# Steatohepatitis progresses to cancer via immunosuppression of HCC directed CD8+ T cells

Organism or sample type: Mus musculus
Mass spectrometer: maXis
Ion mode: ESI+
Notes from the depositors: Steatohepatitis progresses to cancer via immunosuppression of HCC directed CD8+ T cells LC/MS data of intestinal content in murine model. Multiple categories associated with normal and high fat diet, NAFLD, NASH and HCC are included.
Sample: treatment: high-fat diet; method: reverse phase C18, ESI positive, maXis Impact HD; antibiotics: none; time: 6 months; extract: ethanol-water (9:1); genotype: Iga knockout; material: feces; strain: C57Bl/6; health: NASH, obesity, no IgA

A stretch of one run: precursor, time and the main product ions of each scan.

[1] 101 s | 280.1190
strong (>30%): 86.0943 175.1161 234.1076 262.1107 280.1190
medium (5-30%): 120.0775 144.0795 198.0937 214.1402 272.1493

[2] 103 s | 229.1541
strong (>30%): 229.1523
medium (5-30%): 86.0932 129.1007 130.0841 143.1172 166.0859 181.9508 201.1285 203.1539 205.1158

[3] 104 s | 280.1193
strong (>30%): 84.0785 120.0778 130.0629 205.0973 234.1136 242.1373 260.1530 262.1054 263.1582 280.1228

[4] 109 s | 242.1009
strong (>30%): 242.1017
medium (5-30%): 84.0776 86.0944 120.0787 147.1108 155.0798 173.0900 223.1617 225.1621
weak (<5%): 210.1240

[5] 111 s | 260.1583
strong (>30%): 84.0431 84.0784 86.0938 120.0794 129.0659 129.1014 132.1028 175.1195 214.1499 260.1586

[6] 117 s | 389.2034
strong (>30%): 84.0424 86.0944 132.1012 230.1386 371.1927 389.2043
medium (5-30%): 84.0776 129.1013 258.1100 387.2688

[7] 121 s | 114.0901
strong (>30%): 114.0906
weak (<5%): 79.0300 79.0521 90.9355 108.9547

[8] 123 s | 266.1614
strong (>30%): 86.0952 88.0380 120.0799 129.1010 131.9730 136.0771 143.1131 244.0271 266.1595
medium (5-30%): 84.0776

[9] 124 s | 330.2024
strong (>30%): 86.0939 129.1008 217.1187 229.1550 330.2037
medium (5-30%): 116.0696 143.1185 215.1012 230.1557 312.6926

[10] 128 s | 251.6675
strong (>30%): 86.0939 129.1015 240.1368
medium (5-30%): 84.0778 87.0962 120.0787 158.0924 199.1812 244.1722 250.1255

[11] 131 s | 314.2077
strong (>30%): 86.0942 116.0693 199.1454 314.2122
medium (5-30%): 129.1024 136.0772 173.1286 197.1277 201.1252 215.1365

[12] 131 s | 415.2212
strong (>30%): 86.0936 120.0814 129.1018 187.1089 229.1526 230.1161 295.1296 299.1596 413.2232 415.2209

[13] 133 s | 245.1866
strong (>30%): 86.0938 245.1867
medium (5-30%): 85.0262 114.0902 132.1014 187.0959 228.1622
weak (<5%): 87.0980 129.1010 199.1796

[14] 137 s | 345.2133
strong (>30%): 84.0790 86.0941 186.1239 200.1398 201.1229 214.1179 228.1346 229.1196 345.2160
medium (5-30%): 141.1040

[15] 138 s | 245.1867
strong (>30%): 86.0948 245.1876
medium (5-30%): 87.0963 129.0988 132.1017 199.1863
weak (<5%): 84.0752 130.0862 221.0056 227.1784

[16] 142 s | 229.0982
strong (>30%): 183.0920 229.0985
medium (5-30%): 84.0759 86.0976 102.0532 110.0723 130.0720 138.0925 182.0838 184.0973

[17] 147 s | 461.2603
strong (>30%): 86.0950 461.2574
medium (5-30%): 120.0822 129.0993 143.1164 173.1277 233.1482 243.1390 314.6728 459.2597

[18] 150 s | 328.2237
strong (>30%): 213.1603 328.2241
medium (5-30%): 86.0950 116.0693 196.1332 229.1561
weak (<5%): 117.0711 167.1535 185.1656 214.1630

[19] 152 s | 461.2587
strong (>30%): 86.0945 187.1103 459.2729 461.2556
medium (5-30%): 120.0809 132.1023 185.1286 330.1659 425.2334 443.2508

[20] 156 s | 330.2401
strong (>30%): 86.0941 171.1477 185.1683 199.1432 213.1618 328.2276 330.2399
medium (5-30%): 120.0790 173.1272 229.1607

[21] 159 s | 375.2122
strong (>30%): 86.0942 132.1004 140.1052 200.1263 239.1745 242.1547 246.1342 375.2158
medium (5-30%): 197.1282 373.2412

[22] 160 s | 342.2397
strong (>30%): 229.1553 342.2422
medium (5-30%): 84.0784 86.0940 120.0793 129.1013 199.1834 211.1424 227.1767 230.1559

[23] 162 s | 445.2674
strong (>30%): 86.0951 118.0831 120.0802 129.1027 136.0719 215.1429 217.0840 344.1923 442.9324 443.2218

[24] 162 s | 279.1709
strong (>30%): 120.0795 279.1714
medium (5-30%): 86.0937 121.0838 166.0836
weak (<5%): 84.0813 132.0967 213.0975 233.1671 269.0773

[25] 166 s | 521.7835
strong (>30%): 86.0939 120.0782 129.1024 136.0758 173.0930 507.5031 519.2656 519.7853 520.2784 521.7883

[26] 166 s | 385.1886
strong (>30%): 86.0949 116.0693 120.0795 123.0556 129.0996 151.9798 155.0816 263.1400 385.1918
medium (5-30%): 171.1160

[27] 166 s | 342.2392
strong (>30%): 213.1597 229.1550 342.2406
medium (5-30%): 86.0946 183.1483 185.1657 199.1800 211.1445 227.1753 230.1596

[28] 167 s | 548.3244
strong (>30%): 86.0935 227.1773 546.2922 548.3279
medium (5-30%): 199.1822 215.1404 539.3206 539.8190 545.2881 545.7849

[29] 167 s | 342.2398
strong (>30%): 229.1557 342.2399
medium (5-30%): 86.0949 183.1523 199.1815 211.1440 213.1611 227.1729 230.1597
weak (<5%): 185.1640

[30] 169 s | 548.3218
strong (>30%): 86.0954 120.0788 136.0745 187.1093 199.1797 526.9921 545.2773 545.7929 546.2913 548.3184
